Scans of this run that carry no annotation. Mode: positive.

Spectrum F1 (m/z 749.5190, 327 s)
idx;mz;intensity
1;313.2736;26
2;339.2928;24
3;476.3167;151
4;547.4814;26
5;550.4918;54
6;563.5014;46
7;564.5048;445
8;577.5140;67
9;622.3983;24
10;638.2657;20
11;691.5605;20
12;749.5143;999

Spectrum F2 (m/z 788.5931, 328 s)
idx;mz;intensity
1;184.0733;140
2;599.5050;122
3;730.5402;999
4;788.5908;189

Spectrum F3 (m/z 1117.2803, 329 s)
idx;mz;intensity
1;569.4550;69
2;693.4510;97
3;752.5187;999
4;753.5211;200
5;1117.2903;437

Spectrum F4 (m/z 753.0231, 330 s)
idx;mz;intensity
1;146.9812;130
2;547.4730;93
3;548.4761;184
4;569.4554;323
5;570.4576;778
6;693.4476;306
7;694.4512;999
8;753.0220;57

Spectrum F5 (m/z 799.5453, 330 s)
idx;mz;intensity
1;149.0236;34
2;184.0743;21
3;311.2592;29
4;313.2762;57
5;337.2661;20
6;339.2876;437
7;363.2896;374
8;389.3063;52
9;391.2914;89
10;392.2942;85
11;458.2029;18
12;599.5062;100
13;600.5117;210
14;614.5235;104
15;619.5969;21
16;627.5301;49
17;655.4194;27
18;712.4171;24
19;714.4757;23
20;714.5084;25
21;741.5590;18
22;781.5226;26
23;781.5554;19
24;782.5235;19
25;782.5475;21
26;799.5444;999

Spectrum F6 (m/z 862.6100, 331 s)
idx;mz;intensity
1;184.0734;101
2;804.5560;999
3;862.6105;280

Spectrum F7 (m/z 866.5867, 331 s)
idx;mz;intensity
1;361.2759;44
2;363.2914;302
3;365.3060;167
4;387.2943;142
5;389.3052;309
6;391.3219;61
7;589.5187;999
8;808.5792;90
9;831.5548;76
10;849.5650;350
11;866.5956;629

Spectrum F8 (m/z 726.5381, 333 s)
idx;mz;intensity
1;184.0730;173
2;537.4877;219
3;543.4388;20
4;667.4379;25
5;709.4989;18
6;726.5429;999

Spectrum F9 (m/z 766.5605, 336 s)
idx;mz;intensity
1;184.0729;54
2;311.2582;393
3;313.2746;669
4;339.2905;641
5;341.3056;455
6;375.2558;30
7;577.5159;89
8;625.5185;80
9;713.5072;45
10;718.5363;34
11;730.5397;35
12;731.5258;158
13;748.5316;81
14;749.5320;513
15;752.5150;40
16;766.5525;999

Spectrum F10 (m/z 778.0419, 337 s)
idx;mz;intensity
1;184.0724;195
2;185.0757;44
3;573.4835;59
4;595.4684;297
5;719.4631;232
6;719.5417;529
7;720.5475;999
8;757.5656;51

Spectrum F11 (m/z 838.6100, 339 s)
idx;mz;intensity
1;184.0728;111
2;780.5551;999
3;838.6063;236

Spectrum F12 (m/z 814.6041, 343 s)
idx;mz;intensity
1;184.0727;135
2;756.5558;999
3;814.5970;617

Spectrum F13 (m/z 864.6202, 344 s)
idx;mz;intensity
1;184.0727;134
2;806.5737;999
3;864.6102;486

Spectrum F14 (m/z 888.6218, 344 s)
idx;mz;intensity
1;611.5411;999
2;628.5400;42
3;830.5728;223
4;871.5762;353

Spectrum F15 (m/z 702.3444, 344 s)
idx;mz;intensity
1;184.0728;999
2;222.9145;43
3;227.1935;57
4;547.4690;346
5;547.4922;154
6;685.5517;199
7;685.5855;75

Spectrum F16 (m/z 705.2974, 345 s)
idx;mz;intensity
1;124.9999;47
2;184.0731;999
3;185.0762;559
4;186.0777;294
5;687.5735;114
6;703.3344;53

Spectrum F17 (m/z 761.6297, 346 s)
idx;mz;intensity
1;184.0735;247
2;703.5778;999
3;761.6305;147

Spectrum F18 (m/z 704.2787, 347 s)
idx;mz;intensity
1;125.0000;84
2;184.0730;999
3;184.9649;40
4;185.0754;434
5;686.5707;215
6;702.3346;97

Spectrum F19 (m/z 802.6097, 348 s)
idx;mz;intensity
1;184.0721;157
2;613.5211;88
3;744.5562;999

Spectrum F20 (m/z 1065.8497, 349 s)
idx;mz;intensity
1;184.0733;270
2;666.4855;242
3;703.5805;999
4;703.6386;87
5;704.5822;330
6;706.5233;87
7;706.5499;104
8;708.5732;70
9;725.5387;235
10;725.5630;388
11;726.5422;194
12;728.5118;177
13;1065.8353;674

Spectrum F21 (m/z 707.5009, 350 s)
idx;mz;intensity
1;86.0976;41
2;125.0000;97
3;184.0729;999
4;185.0755;477
5;705.2870;125

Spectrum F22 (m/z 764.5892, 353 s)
idx;mz;intensity
1;184.0731;170
2;577.5191;160
3;578.5245;219
4;579.5274;999
5;623.5054;741
6;706.5405;281

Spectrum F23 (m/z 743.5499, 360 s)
idx;mz;intensity
1;184.0728;383
2;549.4861;41
3;571.4692;109
4;695.4627;166
5;732.5537;999
6;733.5596;257

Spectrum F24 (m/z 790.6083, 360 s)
idx;mz;intensity
1;184.0731;145
2;605.5424;53
3;732.5549;999
4;790.6036;187

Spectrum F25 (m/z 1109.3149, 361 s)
idx;mz;intensity
1;184.0731;74
2;571.4713;41
3;695.4637;91
4;732.5524;820
5;733.5604;183
6;754.5370;999
7;755.5410;242
8;1109.3185;278

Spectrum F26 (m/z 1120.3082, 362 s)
idx;mz;intensity
1;571.4760;72
2;695.4653;107
3;732.5581;53
4;733.5566;43
5;754.5370;999
6;755.5401;251
7;1120.3085;517

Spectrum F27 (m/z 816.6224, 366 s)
idx;mz;intensity
1;184.0728;138
2;627.5349;383
3;758.5703;999

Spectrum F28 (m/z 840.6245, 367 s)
idx;mz;intensity
1;184.0730;120
2;653.5480;52
3;654.5516;81
4;655.5584;431
5;782.5714;999

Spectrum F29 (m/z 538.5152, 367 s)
idx;mz;intensity
1;252.2665;73
2;264.2676;900
3;282.2783;109
4;490.4961;72
5;502.5009;118
6;520.5050;999
7;538.5153;227

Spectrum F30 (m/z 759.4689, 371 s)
idx;mz;intensity
1;125.0002;59
2;184.0731;999
3;185.0762;408
4;757.1511;99

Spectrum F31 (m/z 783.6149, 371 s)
idx;mz;intensity
1;125.0002;66
2;184.0732;999
3;185.0762;393
4;781.0735;103

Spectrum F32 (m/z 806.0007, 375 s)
idx;mz;intensity
1;184.0732;295
2;185.0749;43
3;623.5030;164
4;746.5753;63
5;747.4949;164
6;747.5732;999
7;748.5770;708

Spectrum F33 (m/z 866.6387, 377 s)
idx;mz;intensity
1;184.0728;131
2;808.5870;999
3;866.6339;491

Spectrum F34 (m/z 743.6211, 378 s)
idx;mz;intensity
1;184.0729;96
2;314.2781;51
3;315.2810;41
4;600.5079;235
5;601.5121;208
6;602.5153;999

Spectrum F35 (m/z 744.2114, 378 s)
idx;mz;intensity
1;184.0731;270
2;185.0748;44
3;314.2773;44
4;575.5021;228
5;600.5062;69
6;601.5111;355
7;602.5160;299
8;603.5141;999

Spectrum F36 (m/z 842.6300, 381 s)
idx;mz;intensity
1;184.0731;151
2;656.5732;8
3;657.5729;38
4;784.5870;190
5;842.6274;999

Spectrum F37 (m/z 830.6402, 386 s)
idx;mz;intensity
1;184.0721;113
2;734.5693;40
3;772.5856;999

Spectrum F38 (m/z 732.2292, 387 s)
idx;mz;intensity
1;184.0733;999
2;185.0764;212
3;714.6025;58

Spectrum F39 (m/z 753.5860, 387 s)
idx;mz;intensity
1;184.0755;45
2;386.2824;47
3;387.2840;41
4;478.3296;999
5;479.3385;92
6;551.5060;224
7;570.5168;299
8;579.5364;92
9;581.5449;333
10;613.5289;185
11;625.4246;143
12;625.9258;133
13;640.2842;46
14;694.5248;610
15;713.4476;61
16;714.4514;44
17;734.5488;76
18;734.5858;59
19;735.5856;73

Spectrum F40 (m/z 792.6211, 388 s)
idx;mz;intensity
1;184.0737;259
2;607.5581;189
3;651.5356;999
4;734.5712;611

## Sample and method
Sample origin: Mus musculus
Genotype: RAGE knockout
Treatment: adipocyte conditioned medium, BSA
Method: QTOF positive mode
Material: macrophages
Data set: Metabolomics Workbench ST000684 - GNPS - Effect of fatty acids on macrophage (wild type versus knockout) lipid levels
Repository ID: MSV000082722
